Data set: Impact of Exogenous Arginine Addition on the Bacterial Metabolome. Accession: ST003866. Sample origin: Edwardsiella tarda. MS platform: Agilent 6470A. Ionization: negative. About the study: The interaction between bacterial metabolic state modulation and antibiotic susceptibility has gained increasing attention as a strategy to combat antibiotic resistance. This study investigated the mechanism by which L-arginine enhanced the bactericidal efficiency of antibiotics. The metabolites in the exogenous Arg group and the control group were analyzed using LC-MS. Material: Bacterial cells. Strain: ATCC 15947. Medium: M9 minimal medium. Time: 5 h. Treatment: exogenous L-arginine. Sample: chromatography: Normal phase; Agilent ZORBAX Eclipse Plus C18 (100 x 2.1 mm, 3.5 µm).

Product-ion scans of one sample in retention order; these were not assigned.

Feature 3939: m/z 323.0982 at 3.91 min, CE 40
96.0002;444
103.9194;550
146.9608;657
160.8417;497
162.8408;510
203.0576;458
219.9202;700
224.8045;1000
224.8256;610

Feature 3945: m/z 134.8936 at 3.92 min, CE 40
75.0075;44
87.0075;22
99.9247;53
134.8936;1000

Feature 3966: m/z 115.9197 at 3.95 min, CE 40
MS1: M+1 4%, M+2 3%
99.9247;947
115.9197;1000

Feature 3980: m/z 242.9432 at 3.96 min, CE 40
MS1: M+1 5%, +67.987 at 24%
118.9651;181
122.8929;55
146.9602;545
174.9553;1000
222.8189;51

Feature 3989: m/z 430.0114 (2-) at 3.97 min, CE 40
78.9579;1000
145.8523;269
204.7952;235
218.6918;312
218.7450;284
224.7964;221
224.8194;420
496.6989;248
551.7949;277

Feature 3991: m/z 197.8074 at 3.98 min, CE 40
103.9190;398
114.9504;48
122.8930;224
123.9005;85
141.9113;119
142.9453;53
160.8412;357
162.8382;1000
169.9068;85
197.8073;771

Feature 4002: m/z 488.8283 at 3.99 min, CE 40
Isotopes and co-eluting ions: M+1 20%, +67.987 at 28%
51.0584;137
102.9478;180
114.9469;143
220.1589;1000
352.8569;220

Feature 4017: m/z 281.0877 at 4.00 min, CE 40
89.1102;672
94.0962;628
103.9191;1000
170.8686;562
174.8786;808
263.8339;801

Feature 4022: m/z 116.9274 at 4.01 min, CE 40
99.9246;169
100.9248;14
116.9277;1000

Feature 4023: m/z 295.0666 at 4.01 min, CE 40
87.1094;329
158.9778;486
164.9254;440
282.8305;1000
283.8385;358

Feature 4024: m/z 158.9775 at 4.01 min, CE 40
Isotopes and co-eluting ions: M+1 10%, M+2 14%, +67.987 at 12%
70.9975;90
86.9925;147
97.0647;55
99.9243;33
102.9876;362
114.9872;96
127.8691;70
130.9825;1000
131.9837;39
158.9777;54

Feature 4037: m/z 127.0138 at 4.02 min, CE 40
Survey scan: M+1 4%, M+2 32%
71.0129;39
86.0235;120
99.0074;51
100.0389;75
127.0135;1000

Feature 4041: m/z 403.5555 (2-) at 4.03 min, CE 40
62.8816;183
74.7552;190
76.8106;207
78.9580;860
122.2510;181
127.4214;202
213.9357;217
220.4476;779
267.2308;1000
760.4616;200

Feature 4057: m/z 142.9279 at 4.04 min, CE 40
51.5182;189
52.6237;178
61.5622;206
63.2068;190
75.0074;1000
78.8629;199
113.9252;279
128.0101;243

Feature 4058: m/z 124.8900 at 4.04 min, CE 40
124.8915;1000
124.9866;265
125.0231;927
125.0335;253

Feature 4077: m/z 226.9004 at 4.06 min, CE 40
56.0014;243
60.8963;247
123.9011;337
124.8897;556
125.8979;473
130.9829;706
143.9084;416
158.9777;959
179.9011;376
218.7534;1000

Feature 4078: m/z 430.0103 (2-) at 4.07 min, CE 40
78.9578;807
82.9046;229
88.8530;196
140.9297;251
154.8523;201
199.8652;208
221.1195;1000
279.1683;277
284.4990;210
693.0719;236

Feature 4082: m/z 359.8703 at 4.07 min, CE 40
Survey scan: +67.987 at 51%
220.1765;414
220.2031;1000
249.7999;242
291.8841;271
349.7317;210

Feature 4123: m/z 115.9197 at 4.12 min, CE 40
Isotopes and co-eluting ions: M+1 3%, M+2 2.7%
99.9247;953
115.9197;1000

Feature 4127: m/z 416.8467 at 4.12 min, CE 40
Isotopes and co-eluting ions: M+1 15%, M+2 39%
220.0125;1000
220.0379;579
322.1828;281
354.9460;276
374.1407;254

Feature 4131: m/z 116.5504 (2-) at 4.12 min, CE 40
99.9246;1000
220.9539;35

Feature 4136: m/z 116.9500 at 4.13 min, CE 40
99.9246;1000
100.9248;102
116.9491;66

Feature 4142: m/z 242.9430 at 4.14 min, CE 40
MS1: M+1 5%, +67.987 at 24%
75.0716;57
88.0803;56
118.9649;199
122.8925;70
146.9601;845
174.9553;1000
221.7994;261

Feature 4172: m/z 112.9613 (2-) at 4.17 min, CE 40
68.9945;1000
85.0283;33
220.6419;30

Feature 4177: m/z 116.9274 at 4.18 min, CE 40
99.9246;172
100.9248;15
116.9277;1000

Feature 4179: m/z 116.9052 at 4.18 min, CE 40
99.9247;1000
100.9248;93
116.9065;76

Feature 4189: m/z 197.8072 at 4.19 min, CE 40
87.9241;64
103.9190;506
122.8929;210
123.9011;113
141.9113;144
142.9454;72
160.8411;362
162.8382;1000
169.9066;89
197.8074;750

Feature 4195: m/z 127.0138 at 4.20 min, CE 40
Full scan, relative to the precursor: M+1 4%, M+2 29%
55.0175;44
71.0128;41
85.0285;67
86.0233;85
99.0074;78
100.0394;45
127.0137;1000

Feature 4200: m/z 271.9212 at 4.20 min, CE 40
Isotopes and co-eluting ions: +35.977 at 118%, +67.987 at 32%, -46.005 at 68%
61.3584;146
75.0078;112
125.7025;124
183.9125;138
219.3831;1000
266.8488;119

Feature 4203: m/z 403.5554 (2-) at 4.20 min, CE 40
62.3859;233
78.9578;783
152.9806;241
172.8576;264
221.5814;424
221.6064;559
267.2339;1000
268.4342;253
380.1560;208
382.1734;222

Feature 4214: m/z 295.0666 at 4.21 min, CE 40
61.8462;336
64.3871;313
71.7234;297
81.0109;305
95.4153;360
103.5019;366
168.4414;350
221.5873;959
255.8477;325
282.8317;1000

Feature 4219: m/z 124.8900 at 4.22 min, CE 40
55.0290;312
55.9219;246
124.8918;1000

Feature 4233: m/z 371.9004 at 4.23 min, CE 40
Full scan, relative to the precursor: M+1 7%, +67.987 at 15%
118.1215;339
183.2086;386
223.0277;743
223.0522;758
235.9263;1000
243.7604;376
273.8288;355

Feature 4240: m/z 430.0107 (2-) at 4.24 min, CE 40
61.0136;210
61.4570;229
73.6202;252
78.9578;1000
96.9443;228
107.3610;235
200.3717;257
221.5645;583
221.5894;407
257.8292;267

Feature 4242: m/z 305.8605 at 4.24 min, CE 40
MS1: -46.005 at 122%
50.4337;233
54.3985;243
56.0050;230
64.2731;301
64.4854;294
70.8114;247
124.1599;243
221.5634;1000

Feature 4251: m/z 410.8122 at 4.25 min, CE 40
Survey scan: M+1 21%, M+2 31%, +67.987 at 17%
83.9694;354
136.9085;444
164.8501;485
175.1309;348
208.8386;582
221.0161;842
221.0407;1000
281.0827;403
342.8214;439

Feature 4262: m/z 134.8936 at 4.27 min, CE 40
75.0077;38
99.9245;44
134.8936;1000

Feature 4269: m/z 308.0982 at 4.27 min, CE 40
87.0077;457
87.9245;385
103.9191;846
173.8703;191
183.9127;410
193.8605;307
224.8122;303
243.8804;734
249.8118;245
261.8905;1000

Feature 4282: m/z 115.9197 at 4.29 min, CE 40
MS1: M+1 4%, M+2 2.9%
99.9247;981
115.9197;1000

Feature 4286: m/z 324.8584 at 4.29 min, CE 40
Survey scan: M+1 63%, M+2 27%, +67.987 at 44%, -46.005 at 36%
58.0730;194
82.8865;202
87.9245;331
103.9193;289
146.8829;371
190.8730;494
212.8801;206
220.1068;1000
278.8535;212
279.8563;335

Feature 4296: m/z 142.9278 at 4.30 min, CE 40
53.0332;206
61.1927;224
75.0075;1000

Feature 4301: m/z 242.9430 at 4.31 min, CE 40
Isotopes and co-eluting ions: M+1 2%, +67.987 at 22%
59.9129;56
116.9278;78
118.9649;187
145.8333;47
146.9599;747
174.9553;1000
219.8780;376

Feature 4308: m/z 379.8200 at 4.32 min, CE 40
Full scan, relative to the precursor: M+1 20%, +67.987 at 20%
54.5579;117
64.4504;121
218.4554;1000
218.4815;235
265.8282;148
283.8394;206
303.4465;132

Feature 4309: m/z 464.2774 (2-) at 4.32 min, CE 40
90.8611;233
136.9890;299
145.1263;284
218.4431;491
224.7981;370
224.8196;470
267.2335;1000
359.9578;271
409.9613;257
464.2793;420

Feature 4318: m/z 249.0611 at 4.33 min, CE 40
112.9847;1000
136.9087;271
152.8567;109
174.9184;150
192.9288;161
202.9147;121
219.8715;684
234.7429;123

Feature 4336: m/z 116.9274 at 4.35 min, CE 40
99.9246;177
100.9247;15
116.9277;1000

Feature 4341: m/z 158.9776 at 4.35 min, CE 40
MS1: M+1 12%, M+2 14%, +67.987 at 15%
70.9978;65
86.9926;163
97.0647;46
99.9244;32
102.9875;436
114.9875;64
127.8692;54
130.9825;1000
141.8668;48
158.9769;46

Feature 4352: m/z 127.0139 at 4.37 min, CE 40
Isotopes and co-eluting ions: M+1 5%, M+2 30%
53.9858;43
71.0128;69
83.0491;47
85.0282;41
86.0235;70
99.0080;53
100.0396;60
127.0136;1000

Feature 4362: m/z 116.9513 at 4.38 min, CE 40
99.9246;1000
100.9247;90
116.9551;44

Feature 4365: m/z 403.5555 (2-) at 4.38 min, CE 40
62.9758;213
78.9580;809
116.8109;218
224.7962;264
224.8173;395
267.2336;1000
403.5590;422
405.9728;227
445.0759;264
499.6995;245

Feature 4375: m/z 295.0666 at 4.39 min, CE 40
130.9825;136
158.9780;153
218.9849;1000
219.8339;120
282.8330;292

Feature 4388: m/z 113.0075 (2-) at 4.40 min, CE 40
68.9946;1000
85.0283;31
221.5768;35

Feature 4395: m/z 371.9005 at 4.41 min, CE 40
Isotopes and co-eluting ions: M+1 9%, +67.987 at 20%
89.0114;341
235.9249;1000
254.2129;365
299.0185;453

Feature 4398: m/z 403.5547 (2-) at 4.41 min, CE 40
70.0892;180
70.1690;175
73.3274;179
78.9577;583
134.0459;220
142.9505;192
221.5663;625
267.2325;1000
417.2583;200
591.6558;181

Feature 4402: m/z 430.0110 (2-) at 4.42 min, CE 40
77.9616;209
78.9581;809
221.5418;1000
222.3489;215
245.5993;226
276.2233;216
277.9366;233
517.3111;242
554.7285;245
569.1702;266

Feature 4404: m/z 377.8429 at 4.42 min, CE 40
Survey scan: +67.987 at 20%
103.9188;961
212.8917;1000
241.1806;913
292.1472;916
302.9928;974

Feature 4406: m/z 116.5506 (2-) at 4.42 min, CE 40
99.9246;1000
218.8546;81

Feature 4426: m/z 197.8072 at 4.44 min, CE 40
87.9241;53
103.9189;386
122.8930;220
123.9010;100
141.9115;113
142.9452;80
160.8412;373
162.8381;1000
169.9067;94
197.8074;754

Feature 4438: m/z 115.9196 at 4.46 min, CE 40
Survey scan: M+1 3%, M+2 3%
99.9246;949
115.9197;1000

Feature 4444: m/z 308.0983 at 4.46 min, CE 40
87.0074;362
87.9241;424
103.9189;777
173.8712;258
181.8969;239
183.9112;246
193.8600;257
224.8173;304
243.8796;883
261.8908;1000

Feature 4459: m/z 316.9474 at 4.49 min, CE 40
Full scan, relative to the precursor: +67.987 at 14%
70.8119;209
99.9243;501
112.9845;683
120.1658;211
130.2804;225
221.6230;1000
221.8426;297
283.5727;213

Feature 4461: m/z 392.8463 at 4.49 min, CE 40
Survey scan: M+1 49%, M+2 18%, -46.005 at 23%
60.6544;337
62.1730;354
70.5601;359
73.8431;319
219.0666;542
224.8092;775
278.8533;1000
291.6679;353

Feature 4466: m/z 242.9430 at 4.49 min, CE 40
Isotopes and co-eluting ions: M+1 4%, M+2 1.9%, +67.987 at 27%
118.9651;123
146.9600;726
174.9552;1000

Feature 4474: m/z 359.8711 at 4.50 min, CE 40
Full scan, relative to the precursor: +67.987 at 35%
129.8339;208
219.2135;1000
219.2406;801
291.8842;401
302.3165;224
318.7824;222

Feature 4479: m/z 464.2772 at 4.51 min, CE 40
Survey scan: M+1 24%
110.1410;389
162.0777;365
223.1426;529
223.1649;1000
267.2340;982
283.8019;668
380.8095;421
392.0434;378
464.2800;689

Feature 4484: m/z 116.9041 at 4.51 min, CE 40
99.9246;1000
100.9249;100
116.9070;82

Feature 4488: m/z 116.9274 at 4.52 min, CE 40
99.9246;178
100.9247;16
116.9277;1000

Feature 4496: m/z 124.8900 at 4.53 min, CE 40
59.4504;272
61.5647;299
124.8919;1000

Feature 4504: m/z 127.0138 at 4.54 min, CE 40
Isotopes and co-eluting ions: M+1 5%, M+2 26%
61.9314;38
85.0285;48
86.0239;52
99.0078;71
100.0391;44
103.8476;40
127.0136;1000

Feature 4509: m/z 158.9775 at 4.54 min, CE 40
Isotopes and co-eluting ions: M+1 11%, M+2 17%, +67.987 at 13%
70.9974;84
86.9924;117
97.0648;57
102.9875;373
114.9875;81
127.8694;69
130.9825;1000
131.9837;54
141.8669;33
158.9775;46

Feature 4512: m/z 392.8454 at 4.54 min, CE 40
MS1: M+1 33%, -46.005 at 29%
57.3822;115
77.5297;101
94.3950;103
110.6504;99
111.7152;99
117.6101;112
146.8824;111
218.6539;1000
278.8544;225
303.4404;118

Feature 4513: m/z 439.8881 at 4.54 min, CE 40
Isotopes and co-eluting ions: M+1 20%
52.1702;454
61.4057;565
79.3052;484
105.7326;524
190.0801;454
218.6398;967
224.8099;1000
436.1108;516

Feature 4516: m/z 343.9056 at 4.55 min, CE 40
95.8368;841
219.6672;1000

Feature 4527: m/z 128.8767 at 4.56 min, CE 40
59.8886;337
61.9873;1000
68.9970;376
72.9921;452
85.0284;816
99.9248;854
113.9947;340
119.9087;348
128.8774;808

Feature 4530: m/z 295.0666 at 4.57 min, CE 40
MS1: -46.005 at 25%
63.0111;499
130.9821;568
158.9777;1000
269.2069;508
282.8290;823

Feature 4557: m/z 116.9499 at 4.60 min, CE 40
73.0283;33
99.9246;1000
100.9248;98
116.9479;92

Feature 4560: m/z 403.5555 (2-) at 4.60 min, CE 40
72.2083;224
78.9576;634
165.5157;230
218.9938;227
224.8006;248
224.8217;226
267.2317;1000
268.2369;252
281.6729;245
676.7207;215

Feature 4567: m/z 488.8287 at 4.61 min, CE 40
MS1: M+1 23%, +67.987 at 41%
65.2460;360
72.8148;329
85.7352;336
115.7334;328
169.1978;341
224.3587;859
257.1835;367
352.8546;1000

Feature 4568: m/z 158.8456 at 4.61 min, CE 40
70.9977;87
86.9926;167
97.0645;70
102.9876;404
114.9876;78
127.8689;60
130.9826;1000
131.9840;38
141.8669;41
158.8466;49

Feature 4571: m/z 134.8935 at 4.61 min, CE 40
75.0076;12
99.9246;50
134.8936;1000

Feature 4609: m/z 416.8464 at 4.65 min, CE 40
52.3746;110
70.4972;116
86.5967;109
88.5382;104
193.9824;134
218.8396;1000
218.8659;190

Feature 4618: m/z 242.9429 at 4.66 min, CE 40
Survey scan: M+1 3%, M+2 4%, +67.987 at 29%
114.9244;33
116.9273;42
118.9650;172
146.9601;788
174.9550;1000
220.8309;168

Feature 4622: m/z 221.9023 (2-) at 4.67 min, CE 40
87.9241;448
88.9681;168
103.9189;1000
118.8986;107
123.9454;126
132.9581;344
176.9482;151
177.9113;99
203.8307;147
224.8036;130

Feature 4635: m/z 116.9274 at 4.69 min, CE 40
73.0281;6
99.9246;176
100.9247;16
116.9277;1000

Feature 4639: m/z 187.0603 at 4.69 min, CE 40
99.9246;682
115.9194;255
125.0960;291
125.8722;843
141.8672;1000
142.8972;476
143.8978;563
157.8625;604
158.8921;542
159.8928;669

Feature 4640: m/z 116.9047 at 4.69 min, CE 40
73.0282;31
99.9246;1000
100.9247;90
116.9034;69

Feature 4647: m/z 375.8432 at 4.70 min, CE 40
173.1577;376
181.8975;581
183.9134;1000
219.2097;373
219.2609;547
224.8080;762
239.9031;594
264.0389;368
268.2738;440
301.3179;400

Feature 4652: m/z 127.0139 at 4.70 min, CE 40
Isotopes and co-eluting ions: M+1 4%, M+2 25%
85.0282;41
86.0235;80
99.0074;45
100.0389;41
127.0137;1000

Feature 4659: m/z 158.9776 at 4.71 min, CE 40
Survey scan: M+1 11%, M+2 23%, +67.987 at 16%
68.9944;41
70.9978;50
86.9926;103
97.0651;38
102.9876;425
114.9875;62
127.8692;36
130.9825;1000
131.9833;47
158.9773;89

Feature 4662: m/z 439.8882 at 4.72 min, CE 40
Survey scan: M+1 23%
55.0300;83
78.9575;91
89.9460;92
218.2184;1000
235.9268;103

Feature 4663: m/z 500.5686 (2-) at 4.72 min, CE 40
78.9581;649
97.1955;639
134.0461;1000
151.7847;542
218.2226;634
224.8078;969
526.1120;692
854.5197;744
937.5248;701
985.8654;750

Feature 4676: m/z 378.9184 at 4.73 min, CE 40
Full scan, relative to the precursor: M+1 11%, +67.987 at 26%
146.9601;279
159.9942;222
172.8626;380
174.9553;1000
219.2439;255
224.8086;509
318.2840;246
332.4073;210

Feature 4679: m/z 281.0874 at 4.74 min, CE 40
103.9189;690
150.0412;1000
164.9311;586
235.8564;568

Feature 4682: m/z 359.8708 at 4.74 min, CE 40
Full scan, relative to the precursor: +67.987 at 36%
64.7269;463
72.6924;418
103.9201;470
104.8544;420
131.7492;427
192.3629;514
209.6529;468
219.4154;521
219.4657;456
224.8094;1000

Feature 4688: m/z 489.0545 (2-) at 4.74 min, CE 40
78.9577;1000
134.0457;565
146.9376;600
150.0411;481
221.5597;558
221.5848;902
352.8542;708
406.4435;385
862.4240;408
926.5567;376

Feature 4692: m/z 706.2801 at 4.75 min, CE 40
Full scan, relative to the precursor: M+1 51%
128.0343;1000
146.0438;436
224.1882;490
224.2107;342
228.7818;318
534.8854;341
609.2570;857

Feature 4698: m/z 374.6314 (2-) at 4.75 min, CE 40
56.9687;223
57.5885;192
64.5060;194
78.9571;187
80.2737;183
128.0341;875
146.0450;250
157.9768;179
221.0295;1000
365.6257;691

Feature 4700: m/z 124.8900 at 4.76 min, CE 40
55.0291;657
71.9549;456
97.0282;652
122.1578;492
122.8327;505
124.8909;1000

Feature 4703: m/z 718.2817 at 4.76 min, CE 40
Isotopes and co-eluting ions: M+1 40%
54.0380;206
105.8772;198
128.0341;1000
223.0864;592
255.3186;280
366.1210;195
539.0001;236
621.2568;643

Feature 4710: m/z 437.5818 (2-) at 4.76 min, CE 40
72.1075;301
75.3634;362
78.9580;559
86.5348;288
110.0344;452
134.0867;301
137.0560;281
221.1862;1000
437.5861;325
761.8806;316
